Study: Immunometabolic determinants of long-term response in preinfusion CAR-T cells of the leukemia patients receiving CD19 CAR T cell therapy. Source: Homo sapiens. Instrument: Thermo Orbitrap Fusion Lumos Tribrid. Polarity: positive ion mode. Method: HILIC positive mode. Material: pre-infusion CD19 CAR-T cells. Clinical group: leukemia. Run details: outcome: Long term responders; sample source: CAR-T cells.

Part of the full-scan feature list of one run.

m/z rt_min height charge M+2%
241.144 0.09 9.7e4 - -
132.102 0.10 5.4e5 - -
166.086 0.10 1.6e5 - -
187.108 0.10 1.5e5 - -
168.102 0.10 1.5e5 - -
210.160 0.10 1.3e5 - -
167.998 0.10 1.3e5 - -
139.123 0.10 1.2e5 - -
88.112 0.10 1.2e5 - -
288.181 0.10 1.0e5 - -
184.170 0.11 1.0e5 - -
106.065 0.11 1.0e5 - -
165.139 0.11 9.3e4 - -
139.988 0.12 7.0e5 - -
117.102 0.12 1.9e5 - -
136.076 0.12 1.6e5 - -
324.202 0.12 9.5e4 - -
250.025 0.13 6.0e5 - -
258.206 0.13 1.7e5 - -
165.102 0.13 1.1e5 - -
123.080 0.14 9.4e5 - -
176.093 0.14 4.3e5 - -
208.999 0.14 2.5e5 - -
178.285 0.14 1.9e5 - -
154.044 0.14 1.4e5 - -
137.107 0.14 1.4e5 - -
352.142 0.14 1.3e5 - -
392.246 0.14 1.2e5 - -
161.092 0.14 1.2e5 - -
139.098 0.14 1.2e5 - -
171.113 0.14 1.2e5 - -
238.144 0.14 1.1e5 - -
242.139 0.14 1.1e5 - -
362.217 0.14 1.1e5 - -
207.159 0.14 1.0e5 - -
220.133 0.14 9.7e4 - -
205.122 0.14 9.3e4 - -
124.052 0.15 4.0e5 - -
100.059 0.15 1.3e5 - -
380.264 0.15 1.1e5 - -
104.071 0.18 2.0e5 - -
612.182 0.19 1.0e5 - -
239.164 0.19 9.9e4 - -
310.919 0.21 1.2e5 - -
251.128 0.22 1.0e5 - -
113.107 0.23 9.6e5 1 -
152.071 0.23 3.3e5 - -
180.102 0.23 1.9e5 - -
275.095 0.23 1.6e5 - -
212.991 0.23 1.5e5 - -
272.149 0.23 1.4e5 - -
227.184 0.23 1.1e5 - -
169.133 0.23 1.0e5 - -
352.142 0.23 1.0e5 - -
123.100 0.24 8.9e5 - -
209.013 0.24 6.7e5 - -
97.040 0.24 4.7e5 - -
169.002 0.24 1.7e5 - -
194.118 0.24 1.5e5 - -
251.185 0.24 1.4e5 - -
153.102 0.24 1.2e5 - -
196.126 0.24 1.1e5 - -
231.002 0.24 9.9e4 - -
194.997 0.25 6.7e5 - -
360.202 0.25 1.2e5 - -
123.080 0.26 9.6e5 - -
141.078 0.26 1.3e5 - -
193.006 0.26 1.2e5 - -
215.103 0.26 1.1e5 - -
113.107 0.30 1.1e6 - -
151.975 0.30 1.6e5 - -
196.145 0.30 1.1e5 - -
196.097 0.31 9.6e4 - -
266.106 0.32 9.6e4 - -
139.988 0.34 8.6e5 - -
169.986 0.34 1.2e5 - -
115.095 0.34 1.0e5 - -
210.009 0.35 3.5e5 - -
263.095 0.35 1.2e5 - -
225.922 0.35 1.1e5 - -
122.100 0.35 1.5e5 - -
394.154 0.35 1.4e5 - -
161.096 0.35 1.3e5 - -
269.138 0.35 1.2e5 - -
256.916 0.35 1.1e5 - -
283.175 0.35 1.1e5 - -
127.075 0.35 1.0e5 - -
249.149 0.35 9.9e4 - -
262.191 0.35 9.7e4 - -
346.222 0.35 9.5e4 - -
178.285 0.37 1.5e5 - -
126.103 0.38 4.9e5 - -
86.084 0.38 3.5e5 - -
96.068 0.38 2.5e5 - -
121.063 0.38 2.1e5 - -
220.119 0.38 1.1e5 - -
184.108 0.38 1.1e5 - -
176.106 0.38 9.8e4 - -
93.021 0.38 1.1e6 - -
172.097 0.38 1.0e5 - -
216.979 0.38 9.7e4 - -
294.207 0.38 9.5e4 - -
138.091 0.39 7.5e5 - -
156.991 0.41 1.3e5 - -
74.100 0.41 1.1e5 - -
254.024 0.42 1.7e5 - -
340.285 0.42 1.1e5 - -
180.982 0.44 1.4e5 - -
271.014 0.44 9.4e4 - -
139.988 0.45 9.3e5 - -
167.986 0.45 3.8e5 - -
178.986 0.45 3.3e5 - -
412.342 0.45 1.0e5 - -
269.175 0.45 1.0e5 - -
242.212 0.45 9.7e4 - -
280.264 0.45 9.7e4 - -
123.080 0.45 8.4e5 - -
250.144 0.45 1.5e5 - -
332.207 0.45 9.6e4 - -
397.963 0.46 2.9e5 - -
223.926 0.46 1.7e5 - -
402.988 0.46 1.5e5 - -
185.997 0.46 1.3e5 - -
320.207 0.46 1.0e5 - -
231.135 0.48 1.6e5 - -
147.055 0.48 1.3e5 - -
300.202 0.48 1.2e5 - -
214.988 0.48 1.1e5 - -
138.091 0.49 9.2e5 1 -
170.117 0.49 5.9e5 - -
151.087 0.49 2.1e5 - -
435.179 0.49 2.1e5 - -
211.010 0.49 1.5e5 - -
189.114 0.49 1.4e5 - -
237.149 0.49 1.4e5 - -
157.134 0.49 1.3e5 - -
355.952 0.49 1.2e5 - -
241.143 0.49 1.1e5 - -
325.164 0.49 1.0e5 - -
339.345 0.49 1.0e5 - -
126.136 0.49 1.0e5 - -
202.089 0.49 1.0e5 - -
176.106 0.49 9.9e4 - -
432.259 0.49 9.6e4 - -
165.991 0.50 1.0e6 - -
97.065 0.50 4.7e5 - -
182.154 0.50 1.3e5 - -
265.144 0.50 1.1e5 - -
96.068 0.51 2.7e5 - -
396.979 0.51 1.6e5 - -
126.972 0.51 1.4e5 - -
392.228 0.51 1.1e5 - -
162.091 0.51 1.0e5 - -
263.095 0.52 1.2e5 - -
438.990 0.52 1.2e5 - -
226.108 0.53 1.7e5 - -
253.021 0.55 1.1e6 - -
124.052 0.55 6.0e5 - -
237.185 0.55 1.0e5 - -
187.225 0.56 2.3e5 - -
208.021 0.56 1.4e5 - -
122.099 0.56 1.3e5 - -
181.086 0.56 1.2e5 - -
290.106 0.56 1.2e5 - -
204.138 0.56 1.1e5 - -
148.097 0.56 9.8e4 - -
123.080 0.57 9.4e5 - -
137.082 0.58 5.0e5 - -
190.109 0.58 4.9e5 - -
176.093 0.58 3.5e5 - -
204.124 0.58 3.2e5 - -
217.120 0.58 2.8e5 - -
188.093 0.58 2.5e5 - -
214.108 0.58 2.3e5 - -
229.120 0.58 2.2e5 - -
121.064 0.58 1.7e5 - -
206.104 0.58 1.6e5 - -
230.139 0.58 9.8e4 - -
213.112 0.58 9.6e4 - -
169.966 0.58 1.7e5 - -
146.154 0.58 9.7e4 - -
113.107 0.59 9.6e5 - -
214.984 0.59 1.5e5 - -
102.128 0.60 4.9e5 - -
155.974 0.60 1.9e5 - -
214.988 0.60 1.2e5 - -
255.159 0.60 1.1e5 - -
164.107 0.60 1.0e5 - -
123.080 0.61 7.6e5 - -
125.082 0.61 1.3e5 - -
103.050 0.61 1.1e5 - -
151.098 0.62 6.3e5 - -
112.087 0.62 6.1e5 - -
165.113 0.62 3.6e5 - -
126.103 0.62 3.6e5 - -
177.113 0.62 2.4e5 - -
270.146 0.62 1.2e5 - -
223.119 0.62 1.1e5 - -
136.087 0.63 7.7e5 - -
149.082 0.63 6.4e5 - -
161.082 0.63 5.4e5 - -
179.093 0.63 4.3e5 - -
138.103 0.63 4.3e5 - -
175.098 0.63 3.7e5 - -
148.087 0.63 3.4e5 - -
178.109 0.63 3.1e5 - -
152.082 0.63 2.8e5 - -
150.103 0.63 2.8e5 - -
134.071 0.63 2.7e5 - -
200.093 0.63 2.7e5 - -
165.077 0.63 2.3e5 - -
121.076 0.63 2.1e5 - -
189.114 0.63 2.0e5 - -
108.056 0.63 2.0e5 - -
100.063 0.63 1.5e5 - -
162.103 0.63 1.4e5 - -
139.098 0.63 1.4e5 - -
177.077 0.63 1.3e5 - -
84.064 0.63 1.2e5 - -
183.088 0.63 1.0e5 - -
141.983 0.65 3.6e5 - -
172.097 0.65 1.0e5 - -
114.091 0.67 9.3e5 - -
154.086 0.67 1.7e5 - -
165.102 0.67 1.2e5 - -
265.143 0.67 1.0e5 - -
254.018 0.67 3.0e5 - -
234.149 0.67 1.3e5 - -
93.070 0.67 1.2e5 - -
180.138 0.67 1.1e5 - -
127.075 0.67 1.1e5 - -
214.123 0.67 1.1e5 - -
286.165 0.67 9.9e4 - -
220.170 0.67 9.8e4 - -
360.202 0.67 9.5e4 - -
612.182 0.67 9.5e4 - -
256.154 0.67 9.4e4 - -
221.117 0.67 9.4e4 - -
380.228 0.69 1.0e5 - -
213.148 0.69 9.8e4 - -
288.181 0.69 9.8e4 - -
113.107 0.70 9.3e5 - -
101.035 0.70 4.4e5 - -
74.098 0.70 4.0e5 - -
184.002 0.70 2.3e5 - -
244.155 0.70 1.2e5 - -
182.092 0.70 1.1e5 - -
228.020 0.71 4.1e5 - -
239.128 0.71 1.0e5 - -
106.065 0.71 9.6e4 - -
123.100 0.72 9.5e5 - -
123.080 0.72 9.5e5 - -
288.253 0.72 7.3e5 - -
337.143 0.72 6.7e5 - -
198.149 0.72 4.9e5 - -
211.993 0.72 4.0e5 - -
361.961 0.72 1.5e5 - -
196.995 0.72 1.2e5 - -
198.112 0.72 1.1e5 - -
295.191 0.72 1.1e5 - -
194.005 0.73 1.3e5 - -
362.217 0.73 1.2e5 - -
266.105 0.73 1.0e5 - -
225.112 0.73 9.9e4 - -
167.081 0.74 9.7e4 - -
96.056 0.75 3.0e5 - -
100.063 0.75 1.8e5 - -
138.091 0.75 8.0e5 - -
122.081 0.75 1.2e5 - -
75.093 0.75 1.0e5 - -
270.279 0.75 1.0e5 - -
123.080 0.76 9.1e5 - -
113.107 0.76 8.7e5 - -
114.091 0.76 8.0e5 - -
97.065 0.76 4.0e5 - -
289.257 0.76 1.5e5 - -
330.264 0.76 1.2e5 - -
373.963 0.76 1.1e5 - -
186.149 0.76 1.1e5 - -
242.212 0.76 1.1e5 - -
142.086 0.76 1.0e5 - -
438.379 0.76 1.0e5 - -
268.104 0.77 1.2e5 - -
184.108 0.77 1.1e5 - -
236.176 0.77 9.8e4 - -
492.324 0.78 5.9e5 - -
419.235 0.79 3.2e5 - -
363.172 0.79 2.0e5 - -
630.494 0.81 1.9e5 - -
684.203 0.82 8.9e5 1 50
694.400 0.82 4.9e5 1 -
679.363 0.82 3.8e5 1 -
776.232 0.82 3.7e5 1 50
616.478 0.82 3.3e5 1 -
519.139 0.82 2.3e5 - -
758.221 0.82 2.1e5 1 46
504.108 0.82 1.7e5 - -
415.037 0.82 9.7e4 - -
163.098 0.83 9.4e5 - -
140.082 0.83 9.4e5 - -
122.071 0.83 8.2e5 - -
178.284 0.83 6.3e5 - -
702.213 0.83 6.1e5 1 50
695.358 0.83 6.0e5 1 -
136.087 0.83 5.1e5 - -
299.062 0.83 2.8e5 - -
565.248 0.83 2.2e5 - -
153.113 0.83 2.1e5 - -
148.087 0.83 2.0e5 - -
322.078 0.83 1.6e5 - -
189.114 0.83 1.4e5 - -
520.140 0.83 1.3e5 - -
121.076 0.83 1.3e5 - -
165.077 0.83 1.3e5 - -
521.138 0.83 1.2e5 - -
200.093 0.83 1.2e5 - -
164.118 0.83 1.2e5 - -
181.109 0.83 1.2e5 - -
344.228 0.83 1.0e5 - -
710.394 0.84 1.1e6 1 -
355.070 0.84 9.7e5 1 17
581.243 0.84 8.9e5 1 -
70.811 0.84 8.1e5 - -
628.195 0.84 7.0e5 1 52
70.813 0.84 4.3e5 - -
223.064 0.84 3.9e5 - -
72.703 0.84 3.8e5 - -
248.059 0.84 3.2e5 - -
560.243 0.84 3.1e5 1 -
670.467 0.84 2.7e5 1 -
70.923 0.84 2.3e5 - -
72.704 0.84 2.0e5 - -
425.378 0.84 1.6e5 - -
171.138 0.84 1.5e5 - -
682.364 0.84 1.5e5 - -
505.105 0.84 1.2e5 - -
70.924 0.84 1.2e5 - -
698.499 0.84 1.1e5 - -
663.453 0.84 7.4e5 1 -
554.176 0.84 4.4e5 1 -
279.159 0.84 3.8e5 - -
420.332 0.84 3.5e5 - -
589.327 0.84 3.3e5 - -
445.120 0.84 3.2e5 1 -
503.108 0.84 3.0e5 - -
756.394 0.84 2.8e5 - -
429.089 0.84 2.5e5 1 -
653.441 0.84 2.1e5 - -
297.083 0.84 2.1e5 - -
590.426 0.84 2.0e5 - -
460.415 0.84 1.6e5 - -
558.400 0.84 1.5e5 - -
308.026 0.84 1.3e5 - -
251.047 0.85 6.4e5 - -
522.306 0.85 4.7e5 1 -
720.301 0.85 2.9e5 - -
340.357 0.85 2.6e5 - -
579.167 0.85 2.5e5 - -
309.206 0.85 2.0e5 - -
429.373 0.85 2.0e5 - -
281.051 0.85 1.9e5 - -
680.480 0.85 1.7e5 1 -
505.280 0.85 1.7e5 - -
577.519 0.85 1.7e5 - -
121.028 0.85 1.5e5 - -
596.194 0.85 1.3e5 - -
559.384 0.85 1.3e5 - -
81.045 0.86 9.4e5 - -
576.410 0.86 6.0e5 1 -
635.489 0.86 2.4e5 2 -
406.244 0.86 1.9e5 - -
312.326 0.86 1.7e5 - -
284.295 0.86 1.7e5 - -
429.248 0.86 1.3e5 - -
407.279 0.86 1.3e5 - -
98.984 0.87 5.2e5 - -
562.395 0.87 4.5e5 - -
525.180 0.87 3.6e5 - -
674.462 0.87 3.5e5 - -
269.138 0.87 2.1e5 - -
323.185 0.87 2.1e5 - -
271.154 0.87 1.9e5 - -
446.275 0.87 1.8e5 - -
297.242 0.87 1.6e5 - -
519.405 0.87 1.6e5 - -
251.164 0.87 1.6e5 - -
548.426 0.87 1.4e5 - -
751.572 0.87 1.2e5 - -
385.347 0.88 5.1e5 1 -
415.233 0.88 4.9e5 - -
542.207 0.88 2.5e5 - -
408.293 0.88 1.9e5 - -
320.207 0.88 1.6e5 - -
270.279 0.88 1.4e5 - -
316.175 0.88 1.3e5 - -
346.222 0.88 1.3e5 - -
235.133 0.88 9.3e4 - -
123.080 0.89 9.1e5 - -
432.259 0.89 7.9e5 1 -
369.183 0.89 6.9e5 1 -
